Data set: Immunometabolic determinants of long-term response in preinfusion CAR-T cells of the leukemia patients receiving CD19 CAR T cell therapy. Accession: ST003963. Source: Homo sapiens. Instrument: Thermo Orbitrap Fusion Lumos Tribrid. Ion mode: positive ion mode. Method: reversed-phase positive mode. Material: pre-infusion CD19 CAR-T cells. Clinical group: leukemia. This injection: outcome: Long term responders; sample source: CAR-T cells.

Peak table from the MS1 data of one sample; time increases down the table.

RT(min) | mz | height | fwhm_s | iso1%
5.25 | 846.166 | 3.2e5 | 3 | -
5.25 | 783.249 | 2.7e5 | 3 | -
5.25 | 846.067 | 2.5e5 | 4 | -
5.25 | 123.117 | 2.4e5 | 6 | -
5.25 | 857.972 | 2.2e5 | 5 | -
5.25 | 1428.108 | 2.1e5 | 3 | 216
5.25 | 744.771 | 2.0e5 | 4 | -
5.25 | 659.594 | 1.9e5 | 4 | -
5.25 | 718.146 | 1.9e5 | 4 | -
5.26 | 769.334 | 3.8e5 | 4 | -
5.26 | 1224.381 | 3.6e5 | 4 | -
5.26 | 659.980 | 2.8e5 | 3 | -
5.26 | 744.590 | 2.7e5 | 4 | -
5.26 | 939.850 | 2.4e5 | 4 | -
5.26 | 1071.084 | 2.3e5 | 5 | -
5.26 | 769.607 | 2.2e5 | 3 | -
5.26 | 660.057 | 1.8e5 | 4 | -
5.26 | 783.067 | 1.7e5 | 4 | -
5.26 | 957.080 | 1.6e5 | 4 | -
5.27 | 608.386 | 6.4e5 | 3 | 29
5.27 | 705.307 | 3.2e5 | 4 | -
5.27 | 939.739 | 2.3e5 | 3 | 85
5.27 | 718.312 | 2.2e5 | 4 | -
5.27 | 783.430 | 2.1e5 | 4 | -
5.27 | 845.765 | 1.9e5 | 4 | 128
5.29 | 232.191 | 6.5e5 | 3 | -
5.30 | 169.086 | 6.8e5 | 5 | 11
5.31 | 881.001 | 2.8e5 | 4 | 205
5.31 | 592.318 | 1.8e5 | 3 | -
5.31 | 932.941 | 9.8e5 | 3 | -
5.31 | 991.186 | 8.1e5 | 4 | -
5.31 | 1132.712 | 7.4e5 | 3 | -
5.31 | 991.438 | 7.1e5 | 4 | -
5.31 | 881.222 | 6.3e5 | 3 | -
5.31 | 932.883 | 5.9e5 | 5 | -
5.31 | 1132.784 | 4.8e5 | 3 | -
5.31 | 1132.497 | 4.1e5 | 3 | 86
5.31 | 881.390 | 4.0e5 | 4 | -
5.31 | 881.112 | 3.3e5 | 4 | -
5.31 | 834.790 | 3.3e5 | 4 | -
5.31 | 1219.765 | 2.7e5 | 4 | -
5.31 | 1219.533 | 2.5e5 | 3 | -
5.31 | 834.948 | 2.5e5 | 5 | -
5.31 | 1321.331 | 2.3e5 | 3 | -
5.31 | 1057.600 | 2.2e5 | 2 | -
5.31 | 264.160 | 2.2e5 | 3 | -
5.31 | 991.563 | 1.9e5 | 5 | -
5.31 | 834.843 | 1.8e5 | 7 | -
5.32 | 933.059 | 1.0e6 | 3 | -
5.32 | 991.312 | 1.0e6 | 4 | -
5.32 | 991.250 | 9.4e5 | 3 | -
5.32 | 1057.132 | 8.5e5 | 3 | -
5.32 | 991.124 | 7.5e5 | 4 | -
5.32 | 933.118 | 7.2e5 | 3 | -
5.32 | 1057.266 | 7.2e5 | 3 | -
5.32 | 991.375 | 6.6e5 | 4 | -
5.32 | 1132.569 | 6.6e5 | 3 | -
5.32 | 1219.614 | 6.3e5 | 2 | -
5.32 | 881.056 | 5.7e5 | 3 | -
5.32 | 1057.400 | 5.7e5 | 4 | -
5.32 | 881.279 | 5.4e5 | 3 | -
5.32 | 881.167 | 5.2e5 | 3 | -
5.32 | 933.297 | 5.2e5 | 3 | -
5.32 | 1132.855 | 5.0e5 | 3 | -
5.32 | 1057.465 | 4.8e5 | 4 | -
5.32 | 1219.844 | 4.3e5 | 3 | -
5.32 | 932.764 | 3.9e5 | 3 | -
5.32 | 834.898 | 3.6e5 | 4 | -
5.32 | 1133.071 | 3.0e5 | 4 | -
5.32 | 1219.998 | 3.0e5 | 4 | -
5.32 | 933.237 | 2.8e5 | 6 | -
5.32 | 932.824 | 2.8e5 | 6 | -
5.32 | 1219.922 | 2.7e5 | 4 | -
5.32 | 881.446 | 2.6e5 | 4 | -
5.32 | 1321.076 | 2.6e5 | 3 | -
5.32 | 817.417 | 2.2e5 | 3 | -
5.32 | 1321.245 | 2.0e5 | 4 | -
5.32 | 1132.354 | 2.0e5 | 4 | -
5.32 | 991.625 | 1.9e5 | 3 | -
5.32 | 1220.152 | 1.7e5 | 3 | -
5.33 | 933.001 | 7.2e5 | 3 | -
5.33 | 1057.065 | 6.1e5 | 3 | -
5.33 | 933.178 | 5.9e5 | 3 | -
5.33 | 1057.199 | 4.7e5 | 4 | 99
5.33 | 1056.997 | 4.0e5 | 4 | 167
5.33 | 991.061 | 3.9e5 | 3 | -
5.33 | 1132.640 | 3.4e5 | 5 | 105
5.33 | 932.705 | 2.4e5 | 6 | -
5.33 | 1057.732 | 2.3e5 | 3 | -
5.33 | 453.344 | 2.2e5 | 3 | -
5.33 | 817.340 | 2.0e5 | 3 | -
5.33 | 1132.425 | 2.0e5 | 4 | 164
5.33 | 990.935 | 1.8e5 | 5 | -
5.33 | 834.633 | 1.7e5 | 3 | -
5.34 | 218.211 | 9.8e5 | 3 | -
5.34 | 991.501 | 7.0e5 | 4 | -
5.34 | 652.412 | 4.1e5 | 3 | 35
5.34 | 990.998 | 3.4e5 | 5 | -
5.34 | 1219.690 | 2.8e5 | 4 | -
5.34 | 881.501 | 2.1e5 | 6 | -
